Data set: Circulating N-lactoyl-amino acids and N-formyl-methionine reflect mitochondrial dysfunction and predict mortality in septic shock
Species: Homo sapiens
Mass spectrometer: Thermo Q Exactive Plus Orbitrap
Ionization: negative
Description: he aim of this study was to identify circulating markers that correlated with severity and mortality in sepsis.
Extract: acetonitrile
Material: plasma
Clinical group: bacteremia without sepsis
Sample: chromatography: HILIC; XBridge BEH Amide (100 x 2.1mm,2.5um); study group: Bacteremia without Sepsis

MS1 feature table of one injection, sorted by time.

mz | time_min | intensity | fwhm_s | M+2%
232.883 | 6.56 | 9.5e4 | 5 | -
522.753 | 6.56 | 9.5e4 | 5 | -
142.051 | 6.56 | 8.5e4 | 7 | -
134.916 | 6.56 | 8.3e4 | 6 | -
312.823 | 6.56 | 7.9e4 | 23 | -
240.887 | 6.56 | 7.3e4 | 5 | -
262.869 | 6.56 | 5.5e4 | 6 | -
106.041 | 6.56 | 5.3e4 | 22 | -
552.951 | 6.56 | 4.9e4 | 9 | -
530.969 | 6.56 | 4.7e4 | 5 | -
124.040 | 6.56 | 4.6e4 | 22 | -
254.865 | 6.56 | 3.9e4 | 5 | -
148.040 | 6.56 | 3.8e4 | 16 | -
228.107 | 6.56 | 3.1e4 | 6 | -
173.009 | 6.58 | 6.5e5 | 11 | -
342.876 | 6.58 | 2.8e5 | 7 | -
402.804 | 6.58 | 2.8e5 | 6 | -
544.736 | 6.58 | 1.3e5 | 6 | -
114.933 | 6.58 | 1.1e5 | 9 | -
331.839 | 6.58 | 9.9e4 | 5 | -
303.083 | 6.58 | 5.4e4 | 4 | -
259.094 | 6.58 | 5.1e4 | 9 | -
276.847 | 6.58 | 4.9e4 | 6 | -
686.667 | 6.58 | 4.7e4 | 5 | -
464.872 | 6.58 | 4.1e4 | 6 | -
116.929 | 6.61 | 7.9e5 | 6 | -
129.019 | 6.61 | 7.0e5 | 8 | -
282.948 | 6.61 | 3.7e5 | 9 | -
85.030 | 6.61 | 2.5e5 | 8 | -
240.938 | 6.61 | 2.4e5 | 9 | -
322.941 | 6.61 | 1.5e5 | 5 | -
306.909 | 6.61 | 1.2e5 | 9 | -
195.906 | 6.61 | 1.1e5 | 7 | -
382.869 | 6.61 | 8.5e4 | 9 | -
388.913 | 6.61 | 7.3e4 | 9 | -
404.944 | 6.61 | 6.3e4 | 9 | -
364.951 | 6.61 | 6.0e4 | 9 | -
224.906 | 6.61 | 5.0e4 | 9 | -
476.966 | 6.61 | 4.8e4 | 6 | -
346.902 | 6.61 | 4.6e4 | 9 | -
